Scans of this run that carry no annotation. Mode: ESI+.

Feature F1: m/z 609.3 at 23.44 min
10 to 30%:
243.1	199.1	146.1	609.4	232.1	324.8	609.5	553.0	133.1	309.8	505.7	519.0	607.3	350.9	419.9	458.8	494.8	497.8	609.2	563.3	515.8
over 70%:
609.3

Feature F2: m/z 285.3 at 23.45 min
30 to 70%:
208.4	269.9	270.9	268.9	233.9	250.8	127.1	173.9	276.6	262.4	258.4	249.1	250.7
over 70%:
265.1	267.2	235.0	260.9	261.2	233.9	265.0	232.5	237.2

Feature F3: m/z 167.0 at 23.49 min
30 to 70%:
106.0	143.5	134.0	144.6	158.0	116.5	136.0	125.6	142.1	148.0	65.7	128.1	135.6	115.1	140.0	116.9	117.6	145.1	100.0
over 70%:
149.0	167.0	126.0

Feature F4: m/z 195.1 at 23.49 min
30 to 70%:
82.0	51.2	158.0	98.0	131.0	181.5	142.0	144.0	47.2	149.0	107.0	137.0	154.0	116.9	143.0	149.9	169.7	93.5	151.0	167.0	176.0
over 70%:
175.0

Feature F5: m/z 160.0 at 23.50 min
10 to 30%:
139.0	109.0	117.0	121.5	140.1	136.6	149.0	151.1	126.0	99.9	107.0
30 to 70%:
148.6	130.6	142.1	140.0	88.8	130.6	90.5	128.1	129.1	137.1
over 70%:
139.6

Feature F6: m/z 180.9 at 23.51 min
30 to 70%:
126.0	125.0	159.0	163.5	140.0	174.5	115.0	133.0	169.5	171.6	99.0	173.0	160.0	100.3	151.5	109.1	159.1	45.4	116.9	141.0
over 70%:
134.9	125.5

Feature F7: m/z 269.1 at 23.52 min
30 to 70%:
221.9	59.3	131.1	217.9	212.9	216.0	226.9	141.0	210.9	244.0	249.0	147.9	196.6	156.2	242.0	121.0	179.1	228.7	235.9	198.9	200.1
over 70%:
269.1

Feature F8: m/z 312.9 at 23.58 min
30 to 70%:
299.9	269.0	280.3	261.5	313.1	251.9	310.1	237.9	298.2	246.9	312.9	313.3	272.9	231.9	309.4	313.2	259.9	248.5	249.9	269.9	282.1
over 70%:
294.9

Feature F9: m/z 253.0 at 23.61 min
10 to 30%:
253.0	179.0	198.9	136.9	49.3	219.0	189.9	195.9	173.9	81.6	214.9	232.9	174.4	181.0	116.0	201.9	253.1	200.6	243.4	251.2
over 70%:
235.0	216.9

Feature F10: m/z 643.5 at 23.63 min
10 to 30%:
216.6	221.1	524.9	319.1	131.1	348.5	191.8	350.9	243.2	287.2	472.2	525.7	643.8	102.6	204.4	110.1	221.1	456.8	133.1	579.7	135.7
over 70%:
643.6

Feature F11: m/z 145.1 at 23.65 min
10 to 30%:
80.6	121.5	63.8	136.8	135.0	60.8	88.6	134.1
30 to 70%:
116.0	143.0	125.0	104.0	108.5	139.0	113.8	126.0	127.0	132.0	143.5	130.0
over 70%:
134.0	122.0

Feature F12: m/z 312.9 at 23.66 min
30 to 70%:
149.1	278.1	183.2	278.9	232.9	251.9	273.9	212.0	303.4	195.9	258.1	305.1	313.3	123.0	295.9	98.0	117.0	254.9	266.0	292.1
over 70%:
294.9	312.9

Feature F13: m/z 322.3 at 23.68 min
10 to 30%:
282.7	296.3	260.9	314.8	296.7	250.1	297.2	278.4	312.0	305.8	292.9	282.2	260.4	229.0	263.2	286.5	166.3
30 to 70%:
313.8	322.3	304.8	314.3
over 70%:
305.3

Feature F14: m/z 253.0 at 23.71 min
10 to 30%:
235.9	218.9	230.9	149.1	126.0	253.1	212.5	176.6	191.6	193.1	230.9	253.0	116.0	214.9	109.1	167.0	182.1	222.9
30 to 70%:
216.9	253.0	198.9
over 70%:
234.9

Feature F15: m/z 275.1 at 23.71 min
10 to 30%:
171.0	232.9	177.9	222.6	199.0	254.1	268.6	273.1	61.1	193.1	243.4	173.0	259.1	102.6	253.0	204.9	181.0	114.2	179.9	234.0
30 to 70%:
214.9
over 70%:
235.0

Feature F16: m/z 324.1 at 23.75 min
30 to 70%:
282.7	285.0	274.5	302.4	291.4	239.9	245.0	196.4	267.7	280.4	297.2	299.6	194.0	199.0	231.0	234.0	118.9	252.9	313.8
over 70%:
296.7	296.3	305.3

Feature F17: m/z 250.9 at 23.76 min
10 to 30%:
207.5	186.9	202.6	205.9	211.5	244.0	155.0	200.1	217.9	71.6	208.2	113.4	151.3	182.1	182.9	228.5	251.2	156.0	202.1
30 to 70%:
198.9	201.1
over 70%:
235.0

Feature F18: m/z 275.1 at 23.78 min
30 to 70%:
258.0	225.0	262.5	227.6	160.8	253.0	50.1	142.4	142.0	199.0	273.1	273.2	241.9	242.4	234.9	247.9	228.0	260.9	241.2
over 70%:
216.9	198.9	234.9

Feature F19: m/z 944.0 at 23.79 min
10 to 30%:
904.6	824.4	852.6	944.2	866.2	616.7	396.2	843.6	943.9	642.7	732.0	801.6	754.7	900.1	612.8	776.9	881.1	877.1	877.6	927.6
30 to 70%:
834.1
over 70%:
944.0

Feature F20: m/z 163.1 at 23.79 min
10 to 30%:
116.0	113.2	128.0	131.1	128.1
30 to 70%:
137.1	101.5	142.1	121.6	110.5	117.0	160.6	125.0	140.1	128.5	134.0	107.0	130.6	148.6	159.0
over 70%:
110.0	139.6

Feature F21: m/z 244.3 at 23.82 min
10 to 30%:
194.9	201.9	167.0	191.6	212.9	68.0	81.0	242.2	208.9	203.0	79.9
30 to 70%:
149.0	220.0	159.1	206.0	229.1	149.0	158.0	120.8	65.0	185.0
over 70%:
244.3

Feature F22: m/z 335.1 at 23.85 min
10 to 30%:
244.2	251.9	280.1	304.1	107.2	248.2	265.1	314.5	310.4	335.3	191.0	236.9	290.9	152.9
30 to 70%:
245.9	303.9	76.0	335.2	187.1	61.5	296.0
over 70%:
335.1

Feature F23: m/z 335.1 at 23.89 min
10 to 30%:
294.9	259.0	256.0	165.2	295.9	224.4	217.2	333.0	123.1	311.2	221.4	82.6	263.2	305.1	335.2	247.1	301.4	333.5	250.6	231.9	286.5
over 70%:
335.1

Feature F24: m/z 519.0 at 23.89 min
10 to 30%:
431.0	285.8	476.2	420.9	302.4	339.5	395.1	510.0	519.0	430.4	469.0	516.5	504.5	419.9	489.5	498.8	480.5	519.3
30 to 70%:
508.0	499.0
over 70%:
498.5	507.5

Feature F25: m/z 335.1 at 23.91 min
10 to 30%:
250.8	305.1	305.9	273.0	100.1	301.4	290.9	294.9	326.0	226.5	260.9	333.2	120.2	269.9	271.0	286.5	293.1
30 to 70%:
335.3	299.9	309.9	315.7
over 70%:
335.1

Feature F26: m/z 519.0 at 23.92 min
10 to 30%:
430.3	206.1	364.9	516.5	499.0	442.7	498.8	517.1	305.9	472.8	194.1	311.4	519.0	490.0	434.9	447.9	145.0	480.5	499.6
30 to 70%:
508.0
over 70%:
498.5	507.5

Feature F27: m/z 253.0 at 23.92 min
10 to 30%:
198.9	200.9	131.0	213.9	250.9	222.9	214.9	200.1	249.0	236.0	209.0	149.0	235.0	240.9	138.0	178.2	60.0	219.0	82.8
30 to 70%:
253.0	216.9
over 70%:
234.9

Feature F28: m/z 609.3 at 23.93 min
30 to 70%:
598.3	484.5	289.2	372.2	537.4	604.8	566.6	349.2	199.1	606.6	515.4	166.1	567.5	233.1	446.8	548.7	472.9	607.0	252.1	550.4	548.8
over 70%:
609.3

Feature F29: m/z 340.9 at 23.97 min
30 to 70%:
330.9	153.2	317.0	269.9	139.1	283.1	299.4	245.0	291.4	329.9	341.0	207.4	233.0	265.1	338.3	341.1	118.9	283.1	155.1	302.1	324.1
over 70%:
265.1

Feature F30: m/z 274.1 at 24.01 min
10 to 30%:
258.0	237.0	145.2	244.9	163.0	233.4	222.9	274.1	199.0	249.2	70.2	179.1	194.0	167.0	242.4	251.1
30 to 70%:
216.9	206.9	194.0	191.9
over 70%:
235.0	198.9

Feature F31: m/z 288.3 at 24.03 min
10 to 30%:
229.1	262.9	155.1	234.4	168.1	236.9	86.5	157.1	265.1	275.5	275.0	208.9	254.4	273.0	185.0	206.9	267.4	106.1	204.4	249.1	270.3
over 70%:
288.3

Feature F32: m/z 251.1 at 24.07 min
10 to 30%:
202.5	166.0	175.0	236.0	74.1	184.1	232.9	228.6
30 to 70%:
251.1	198.9	216.9	125.6	149.0	200.1	208.5	249.1	226.4	144.9	158.1	173.0	182.9
over 70%:
235.0

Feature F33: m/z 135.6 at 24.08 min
up to 10%:
106.8
10 to 30%:
52.7	106.6
30 to 70%:
94.5	96.5	116.0	125.0	134.1	120.3
over 70%:
134.0

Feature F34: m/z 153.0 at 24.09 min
10 to 30%:
132.6	124.0	128.1	126.0	136.0	143.1	97.5	115.0	116.9	119.0	148.6	127.1	140.1	101.0
30 to 70%:
110.0	137.1	110.5	151.1	132.1	109.0	126.0
over 70%:
139.6

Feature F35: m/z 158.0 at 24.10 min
10 to 30%:
143.5	112.7	130.6	143.0	134.6	103.8	125.5	134.5	146.0	144.0	117.6	124.1	117.0	98.0	129.0	148.6	55.9
30 to 70%:
116.0	125.0	117.0	135.6
over 70%:
134.0

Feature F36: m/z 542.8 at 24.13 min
10 to 30%:
451.5	327.2	458.1	340.1	445.2	513.4	133.1	298.7	338.2	408.9
30 to 70%:
446.9	480.5	447.9	429.8	472.2	491.0	510.0	255.1	499.0	404.7
over 70%:
498.5	507.5

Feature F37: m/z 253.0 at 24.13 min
10 to 30%:
198.9	186.0	218.0	221.9	137.1	227.1	240.4	164.0	230.6	231.4	249.9	57.9	209.2	247.9	252.7	166.0	193.1	97.0
30 to 70%:
236.9	253.0	216.9
over 70%:
234.9

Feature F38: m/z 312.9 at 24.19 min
30 to 70%:
312.9	301.9	303.0	289.9	244.9	290.9	236.4	278.4	290.5	201.6	187.0	229.9	300.4	311.1	64.2	163.0	289.2	213.9	95.8	240.4
over 70%:
276.9	294.9

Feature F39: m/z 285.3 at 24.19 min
over 70%:
220.4	261.4	268.2	215.9	264.0	145.0	201.1	200.1	207.4	230.2	196.0	223.1	235.0	182.9	194.5	249.2	228.9	244.9	260.2	263.7	203.0	235.5

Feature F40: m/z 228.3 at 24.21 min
10 to 30%:
201.5	157.9	180.5	201.9	143.9	201.0	192.9	194.4	175.0	115.0	178.2	129.0	188.0	158.6	176.0
30 to 70%:
200.1	157.0	167.0	121.0	192.1	165.1
over 70%:
228.3

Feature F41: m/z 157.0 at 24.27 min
30 to 70%:
105.0	144.6	123.5	143.0	125.0	107.0	125.0	146.0	45.8	134.1	144.0	109.0	124.1	125.5	126.0	133.1	62.6	122.3
over 70%:
117.0	115.1	107.0	134.0

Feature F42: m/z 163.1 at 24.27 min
10 to 30%:
110.0	125.0	134.0	101.0	112.5	121.5	143.8	138.1	114.3	141.6	159.6	135.6	145.9	151.1	163.1	143.9	145.0
30 to 70%:
148.6	130.6	128.1	137.1
over 70%:
139.6

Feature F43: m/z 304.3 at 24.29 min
30 to 70%:
224.9	260.1	172.1	274.6	122.8	242.9	247.0	48.6	263.9	161.1	121.0	233.8	148.9	195.1	133.6	61.9	160.9	259.0	261.9	245.1
over 70%:
304.3	304.3

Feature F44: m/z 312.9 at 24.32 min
10 to 30%:
157.0	273.1	251.4	295.0	309.9	155.1	245.4	268.9	296.1	300.4	302.9	311.1	47.4
30 to 70%:
276.9	311.3	191.1	243.9	222.4	228.2	132.6	313.0
over 70%:
294.9

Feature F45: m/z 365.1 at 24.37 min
10 to 30%:
305.5	222.9	335.0	335.5	299.9	70.3	324.2	228.4	137.9	277.6	365.2	215.1	224.4	336.7	250.1	152.9	305.8	207.9	266.2	282.9
30 to 70%:
195.1
over 70%:
365.1

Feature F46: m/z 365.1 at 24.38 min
10 to 30%:
302.9	259.2	176.9	337.6	341.1	288.9
30 to 70%:
328.1	281.0	324.5	326.9	326.5	239.0	312.0	146.2	336.1	365.2	233.1	351.9	186.9	217.1	231.4
over 70%:
365.1

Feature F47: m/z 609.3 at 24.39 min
10 to 30%:
351.2	494.3	548.8	138.0	570.9
30 to 70%:
274.1	512.8	488.0	560.7	423.2	471.8	487.2	108.0	199.1	542.2	232.1	237.1	475.8	533.0	609.3	409.6
over 70%:
609.3

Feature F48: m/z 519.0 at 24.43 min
30 to 70%:
485.4	440.1	468.2	425.8	485.3	396.3	480.5	178.4	495.4	446.9	481.0	499.0	505.8	391.9	460.4	504.3	320.5	498.4	510.0	489.5
over 70%:
498.5	519.4

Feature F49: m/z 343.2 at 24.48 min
30 to 70%:
181.0	254.1	308.9	303.1	301.0	302.1	306.9	194.9	321.4	330.9	260.9	264.1	277.0	303.9	303.4	214.0	233.0	298.9	262.9	314.9
over 70%:
217.0	265.1

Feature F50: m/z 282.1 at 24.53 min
30 to 70%:
203.0	251.9	248.1	215.9	245.4	225.0	235.0	270.4	270.9	247.2	269.9	239.1	250.1	252.2	227.9	170.5	248.5	158.1	225.9
over 70%:
263.0	186.0	247.5

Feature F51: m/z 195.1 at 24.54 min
30 to 70%:
167.0	157.0	172.0	170.5	59.9	139.0	154.1	143.1	159.1	195.1	107.0	45.1	174.4	158.0	182.0	185.1	128.0	176.0	187.1	180.0
over 70%:
175.0	135.0

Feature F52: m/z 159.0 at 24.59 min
10 to 30%:
127.0	130.6	134.9	153.0	130.4	116.5	125.0	134.5	157.0	60.6
30 to 70%:
143.0	98.0	133.0	121.5	148.6	116.9	116.0	140.2	155.0	99.0
over 70%:
134.0	128.0

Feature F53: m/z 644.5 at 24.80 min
10 to 30%:
144.1	221.1	524.4	298.1	635.5	629.5	95.5	247.1	454.1	562.7	627.5	522.8	644.6	133.1	603.1	480.3	566.5
30 to 70%:
307.2	460.6	577.8	164.4
over 70%:
644.5

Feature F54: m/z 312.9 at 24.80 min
10 to 30%:
204.9	288.9	247.9	250.5	252.2	282.9	176.1	313.1	129.6	234.0	277.9	267.1
30 to 70%:
302.1	239.9	277.0	256.9	294.1	188.0	152.9	191.9
over 70%:
294.9	276.9

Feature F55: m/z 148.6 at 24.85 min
10 to 30%:
135.6	133.1	133.0	146.5	101.0	114.5	110.0	124.1	130.6	73.1	120.2	95.1	107.5	110.1	128.1	106.0
30 to 70%:
134.0	121.0	139.6	113.0	126.6
over 70%:
137.1

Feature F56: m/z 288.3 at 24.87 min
30 to 70%:
265.1	244.9	225.0	267.1	248.2	254.1	261.1	249.0	277.5	229.1	272.1	271.1	139.8	207.1	266.1	130.9	266.0	141.7	144.7	137.9	155.1
over 70%:
288.3

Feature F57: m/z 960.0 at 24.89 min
10 to 30%:
819.6	647.0	942.8	960.1	799.7	944.6	305.2	875.6	920.5	868.6	960.0	850.6	335.2	845.5	912.7	908.6	761.5	909.1	912.1	927.6	915.1
over 70%:
960.0

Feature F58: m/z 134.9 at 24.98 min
10 to 30%:
116.9	121.4
30 to 70%:
47.7	125.0
over 70%:
117.0	116.0	125.5

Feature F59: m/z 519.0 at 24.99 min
30 to 70%:
453.8	200.9	508.5	500.5	361.9	477.5	503.6	408.6	483.8	501.0	356.9	499.0	519.3	488.4	441.2	519.0	450.9	489.5	493.0	517.5
over 70%:
507.5	498.5

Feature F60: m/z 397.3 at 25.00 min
30 to 70%:
380.3	379.3	308.9	360.5	369.2	107.8	326.7	374.3	256.0	322.5	395.2	210.1	309.4	320.9	368.5	330.9	111.9	330.9	364.2	320.4	341.9
over 70%:
397.3

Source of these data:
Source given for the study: mouse
Mass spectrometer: maXis
Data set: Autism MIA mouse model 20140808
